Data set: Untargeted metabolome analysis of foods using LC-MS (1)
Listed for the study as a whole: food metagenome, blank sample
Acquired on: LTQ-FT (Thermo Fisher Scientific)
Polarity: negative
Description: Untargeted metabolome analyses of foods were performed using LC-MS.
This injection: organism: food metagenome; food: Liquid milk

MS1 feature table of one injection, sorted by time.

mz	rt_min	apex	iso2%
552.397	36.80	1.8e3	-
1177.597	36.86	5.8e3	24
1471.684	36.86	3.0e3	-
1472.018	36.86	2.5e3	-
893.847	36.86	1.8e3	-
947.400	36.92	1.3e4	-
960.424	36.98	6.6e3	-
995.380	36.98	4.0e3	-
1011.918	36.98	3.0e3	-
613.789	36.98	2.6e3	-
699.357	36.98	2.2e3	-
789.142	36.98	1.8e3	-
1359.916	37.03	5.1e3	-
865.345	37.03	2.5e3	-
808.422	37.09	1.7e4	49
1087.034	37.09	3.0e3	-
892.917	37.09	2.8e3	-
1246.618	37.15	1.4e4	27
1038.635	37.15	2.2e3	-
931.364	37.15	2.1e3	-
929.364	37.15	2.0e3	-
457.110	37.21	4.7e3	-
369.101	37.21	2.3e3	-
1025.958	37.21	2.1e3	-
789.169	37.21	1.8e3	-
956.915	37.27	1.0e4	-
824.428	37.27	3.5e3	-
1075.947	37.27	2.6e3	-
1137.507	37.33	1.1e4	-
1130.582	37.33	7.9e3	17
1188.514	37.33	4.3e3	-
1431.664	37.33	2.7e3	-
613.798	37.33	2.1e3	-
1197.520	37.33	2.0e3	-
1296.233	37.39	2.7e3	-
1296.566	37.39	2.4e3	-
586.266	37.39	2.0e3	-
1047.506	37.45	9.1e3	-
1373.109	37.45	4.7e3	-
1285.659	37.45	3.0e3	-
1030.987	37.45	2.8e3	-
642.834	37.45	2.4e3	-
924.932	37.45	2.1e3	-
731.782	37.51	1.7e4	-
694.834	37.51	1.6e4	-
613.774	37.51	2.5e3	-
1207.518	37.51	2.2e3	-
789.134	37.51	1.9e3	-
1093.992	37.51	1.9e3	-
668.759	37.56	3.0e3	-
1338.512	37.56	2.4e3	-
1366.151	37.56	1.8e3	-
1359.918	37.62	9.8e3	-
992.409	37.62	5.8e3	-
934.464	37.62	4.9e3	-
896.389	37.62	4.1e3	-
613.811	37.62	1.9e3	-
644.312	37.68	1.4e4	-
1289.618	37.68	3.3e3	-
1253.659	37.74	2.7e3	-
239.995	37.80	3.1e3	-
1070.960	37.86	5.0e3	-
583.338	37.86	2.0e3	-
690.531	37.92	2.7e3	-
160.039	37.92	2.1e3	-
844.380	37.98	3.3e3	-
947.892	37.98	1.9e3	-
1106.476	38.03	1.2e4	-
255.087	38.03	6.8e3	-
1216.541	38.03	6.1e3	-
913.402	38.03	5.4e3	-
1237.010	38.03	4.5e3	-
541.308	38.08	8.3e3	-
1282.088	38.08	2.6e3	-
239.996	38.13	1.7e4	-
160.039	38.13	3.0e3	-
789.168	38.13	2.5e3	-
797.261	38.18	1.7e4	-
411.104	38.18	1.1e4	25
751.256	38.18	8.9e3	-
670.842	38.18	6.6e3	-
787.231	38.18	4.5e3	-
613.805	38.18	3.1e3	-
475.051	38.18	3.0e3	-
959.538	38.18	2.4e3	-
377.143	38.18	2.3e3	-
521.055	38.18	2.2e3	-
552.424	38.18	2.1e3	-
369.101	38.23	2.6e3	-
1187.134	38.23	2.6e3	-
438.122	38.23	2.4e3	-
613.820	38.23	2.2e3	-
473.103	38.23	2.0e3	-
1171.460	38.23	1.8e3	-
1168.563	38.28	5.4e3	-
788.889	38.28	5.4e3	-
769.397	38.28	3.1e3	-
1110.519	38.33	1.2e4	17
1317.647	38.33	2.5e3	-
817.467	38.38	2.4e4	8
1345.679	38.38	1.5e4	30
964.017	38.38	3.7e3	-
1058.465	38.38	2.9e3	-
1290.565	38.38	2.4e3	-
690.501	38.38	2.0e3	-
534.915	38.43	2.5e3	-
582.106	38.43	2.3e3	-
1189.521	38.48	4.8e3	-
480.996	38.48	4.1e3	-
160.040	38.48	3.2e3	-
1127.014	38.53	8.9e3	-
160.039	38.53	7.0e3	-
626.248	38.53	3.1e3	-
1194.660	38.53	2.9e3	-
690.509	38.53	2.7e3	-
987.382	38.59	1.5e4	-
1070.968	38.59	1.2e4	-
1148.657	38.59	1.1e4	20
455.246	38.59	2.9e3	-
552.414	38.59	2.1e3	-
160.039	38.65	4.4e3	-
907.488	38.65	2.7e3	-
519.695	38.65	2.3e3	-
974.446	38.70	1.1e4	-
997.466	38.70	7.1e3	-
1040.388	38.70	2.7e3	-
801.387	38.76	3.1e3	-
906.495	38.76	2.3e3	-
696.849	38.76	2.1e3	-
997.451	38.82	4.9e3	-
953.479	38.82	3.1e3	-
878.445	38.87	5.1e3	-
893.938	38.87	3.2e3	-
1413.088	38.87	2.4e3	-
1194.045	38.93	2.2e4	-
1207.601	38.93	3.4e3	-
273.006	38.93	3.4e3	-
1317.219	38.93	2.3e3	-
613.811	38.99	2.7e3	-
900.887	39.05	1.5e4	-
1171.995	39.05	3.4e3	-
613.797	39.05	3.0e3	-
1420.751	39.05	2.8e3	-
968.485	39.11	1.2e4	13
1285.675	39.11	4.2e3	42
897.449	39.11	3.3e3	-
624.353	39.11	3.2e3	-
647.355	39.11	2.8e3	-
824.320	39.11	2.1e3	-
424.933	39.11	1.9e3	-
828.871	39.16	1.6e4	-
690.506	39.16	3.4e3	-
1189.614	39.16	3.3e3	-
789.146	39.16	2.5e3	-
964.915	39.21	1.8e4	-
769.876	39.27	7.6e3	-
972.950	39.27	2.4e3	-
431.128	39.33	1.9e4	-
1030.447	39.33	2.7e3	-
854.908	39.39	9.1e3	-
1033.547	39.39	7.2e3	22
1126.502	39.39	6.2e3	21
996.481	39.39	2.8e3	-
771.291	39.39	2.4e3	-
613.804	39.39	2.4e3	-
552.424	39.39	2.1e3	-
1317.219	39.51	5.3e3	-
1037.542	39.51	2.7e3	-
415.195	39.51	2.1e3	-
1445.748	39.51	1.9e3	-
1205.539	39.57	3.2e3	-
1205.873	39.57	3.2e3	-
1206.207	39.57	3.1e3	-
369.101	39.57	2.4e3	-
1295.563	39.57	1.9e3	-
500.267	39.62	3.7e3	-
964.437	39.68	2.0e3	-
1110.984	39.74	6.6e3	-
1080.900	39.74	1.9e3	-
613.812	39.74	1.8e3	-
657.315	39.79	2.3e3	-
894.398	39.79	2.0e3	-
1229.505	39.85	3.4e3	-
613.791	39.85	3.2e3	-
936.371	39.85	3.1e3	-
1105.921	39.85	2.8e3	-
708.741	39.85	2.1e3	-
1247.528	39.85	1.8e3	-
1020.446	39.90	6.7e3	-
811.388	39.90	3.5e3	-
690.515	39.90	3.0e3	-
369.101	39.90	2.4e3	-
943.471	39.90	2.1e3	-
932.503	39.90	1.8e3	-
342.237	39.96	6.8e3	-
626.248	39.96	3.9e3	-
1067.434	39.96	3.7e3	-
1013.956	40.01	2.9e3	-
541.271	40.01	2.6e3	-
902.430	40.06	7.9e3	-
769.444	40.06	3.1e3	-
712.341	40.06	2.5e3	-
613.802	40.06	1.8e3	-
962.538	40.12	3.4e3	-
666.230	40.12	2.6e3	-
243.015	40.12	2.6e3	-
982.930	40.18	7.0e3	-
746.382	40.18	5.6e3	-
1157.053	40.18	2.7e3	-
162.055	40.24	2.6e3	-
883.354	40.35	8.2e3	-
552.396	40.41	2.2e3	-
808.405	40.41	1.8e3	-
1428.975	40.46	9.7e3	-
400.170	40.46	7.3e3	-
1202.563	40.51	3.8e3	-
1386.109	40.51	3.4e3	-
533.220	40.55	6.3e3	-
920.670	40.55	2.2e3	-
613.791	40.60	5.3e3	-
690.510	40.60	5.2e3	-
789.152	40.60	3.9e3	-
1158.002	40.60	3.6e3	-
552.413	40.60	3.5e3	-
179.053	40.60	3.5e3	-
1089.926	40.60	2.8e3	-
1213.540	40.60	2.8e3	-
1140.497	40.60	2.7e3	-
277.974	40.60	2.2e3	-
445.078	40.60	2.0e3	-
1125.514	40.64	2.4e3	-
424.930	40.64	2.3e3	-
394.579	40.64	2.3e3	-
502.185	40.64	1.8e3	-
179.053	40.69	5.2e3	-
635.075	40.69	4.0e3	-
690.498	40.69	3.9e3	-
1118.526	40.69	3.3e3	29
613.777	40.69	3.3e3	-
394.586	40.69	3.0e3	-
1256.505	40.69	3.0e3	-
424.937	40.69	2.8e3	-
552.403	40.69	2.5e3	-
869.052	40.69	2.3e3	-
502.195	40.69	2.0e3	-
460.345	40.69	1.8e3	-
520.161	40.73	1.3e4	-
989.489	40.73	1.2e4	22
379.088	40.73	7.6e3	-
441.057	40.73	6.4e3	-
768.123	40.73	4.9e3	-
573.036	40.73	4.3e3	-
489.230	40.73	3.6e3	-
791.112	40.73	2.7e3	-
903.450	40.73	2.4e3	-
1353.983	40.73	2.1e3	-
424.927	40.73	1.8e3	-
574.107	40.77	1.3e4	-
411.024	40.77	7.7e3	16
578.128	40.77	7.4e3	74
606.123	40.77	7.2e3	-
395.061	40.77	6.5e3	-
656.103	40.77	4.8e3	-
178.049	40.77	4.4e3	-
473.073	40.77	3.3e3	-
765.281	40.77	2.9e3	-
739.170	40.77	2.7e3	-
667.737	40.77	2.4e3	-
671.957	40.77	2.4e3	-
588.083	40.77	2.3e3	-
589.071	40.77	2.1e3	-
1348.901	40.77	2.0e3	-
1343.862	40.77	1.9e3	-
853.081	40.77	1.8e3	-
457.029	40.82	1.0e4	10
613.797	40.82	7.3e3	-
690.518	40.82	7.1e3	-
789.158	40.82	4.8e3	-
552.418	40.82	4.8e3	-
394.589	40.82	4.2e3	-
424.941	40.82	3.8e3	-
445.078	40.82	3.5e3	-
1380.970	40.82	3.4e3	-
920.677	40.82	3.2e3	-
460.351	40.82	2.9e3	-
502.201	40.82	2.8e3	-
1104.801	40.82	2.7e3	-
518.834	40.82	2.6e3	-
1134.505	40.82	2.5e3	-
615.790	40.82	2.4e3	-
368.283	40.82	2.0e3	-
523.054	40.82	1.9e3	-
1308.674	40.86	5.1e3	-
358.112	40.86	3.4e3	-
1266.034	40.86	2.9e3	-
424.938	40.86	2.6e3	-
225.066	40.86	2.0e3	-
242.011	40.90	2.9e3	-
613.818	40.94	5.2e3	-
789.187	40.94	3.8e3	-
1286.098	40.94	3.4e3	-
394.599	40.94	2.7e3	-
225.066	40.94	1.8e3	-
1476.261	40.98	2.3e3	-
1274.256	41.03	4.6e3	-
668.320	41.03	3.9e3	-
744.351	41.03	3.8e3	-
964.397	41.03	2.2e3	-
535.270	41.08	2.1e3	-
1456.293	41.13	5.6e3	-
1456.626	41.13	5.2e3	-
1018.397	41.13	3.3e3	-
1025.492	41.13	2.5e3	-
690.529	41.18	6.1e3	-
613.806	41.18	5.9e3	-
789.171	41.18	4.4e3	-
552.428	41.18	4.0e3	-
394.593	41.18	3.2e3	-
424.946	41.18	3.1e3	-
1166.578	41.18	2.8e3	-
1104.815	41.18	2.2e3	-
1279.672	41.18	2.1e3	-
502.209	41.18	2.0e3	-
890.882	41.23	3.0e3	-
940.466	41.28	5.0e3	-
552.401	41.28	3.5e3	-
287.021	41.28	3.2e3	-
1412.089	41.28	3.0e3	-
920.661	41.28	2.2e3	-
460.337	41.28	2.1e3	-
502.187	41.28	1.9e3	-
1412.589	41.28	1.9e3	-
394.586	41.32	2.5e3	-
916.948	41.32	1.8e3	-
1038.201	41.37	8.7e3	-
957.476	41.37	7.4e3	29
526.208	41.37	6.1e3	-
984.494	41.37	3.2e3	-
713.372	41.37	2.7e3	-
480.203	41.37	2.0e3	-
1455.963	41.42	4.4e3	-
902.467	41.42	4.1e3	-
789.154	41.42	3.1e3	-
709.806	41.47	2.0e4	-
789.120	41.47	1.9e3	-
1204.539	41.53	3.9e3	-
1005.428	41.53	3.5e3	-
771.325	41.53	3.4e3	-
720.346	41.53	2.6e3	-
1456.298	41.58	4.8e3	-
1239.139	41.58	4.4e3	-
722.300	41.58	2.5e3	-
1461.037	41.58	2.3e3	-
1461.371	41.58	2.2e3	-
1461.704	41.58	1.8e3	-
1150.965	41.64	5.6e3	-
528.277	41.64	3.4e3	-
387.111	41.64	3.2e3	-
690.494	41.64	2.4e3	-
1356.159	41.64	2.1e3	-
1114.486	41.70	1.6e4	-
1040.505	41.70	8.5e3	15
940.415	41.70	3.2e3	-
666.292	41.70	2.9e3	-
1133.041	41.70	2.0e3	-
1395.639	41.75	5.5e3	-
1078.499	41.75	2.2e3	-
1097.025	41.79	1.7e4	-
1344.998	41.79	3.5e3	-
886.906	41.79	3.1e3	-
874.434	41.79	2.6e3	-
1078.164	41.79	2.4e3	-
1144.416	41.79	2.3e3	-
1112.480	41.79	2.2e3	-
912.308	41.79	2.1e3	-
1190.419	41.79	1.8e3	-
916.421	41.84	3.0e3	-
552.434	41.84	2.9e3	-
1299.055	41.84	2.8e3	-
745.891	41.90	1.2e4	-
369.101	41.90	2.3e3	-
1154.537	41.95	7.1e3	-
816.964	42.01	5.3e3	-
1360.785	42.01	4.5e3	-
1154.578	42.01	4.4e3	-
800.397	42.01	2.6e3	-
1088.554	42.07	1.8e4	18
1004.934	42.07	6.3e3	-
989.983	42.07	5.0e3	-
989.523	42.07	3.1e3	-
1003.472	42.07	2.8e3	-
1104.484	42.07	2.0e3	-
923.337	42.12	8.1e3	-
753.403	42.12	2.5e3	-
794.856	42.18	9.4e3	-
390.142	42.18	2.6e3	-
747.390	42.23	1.2e4	-
340.150	42.23	7.9e3	-
1482.282	42.23	4.9e3	-
1082.021	42.23	4.4e3	-
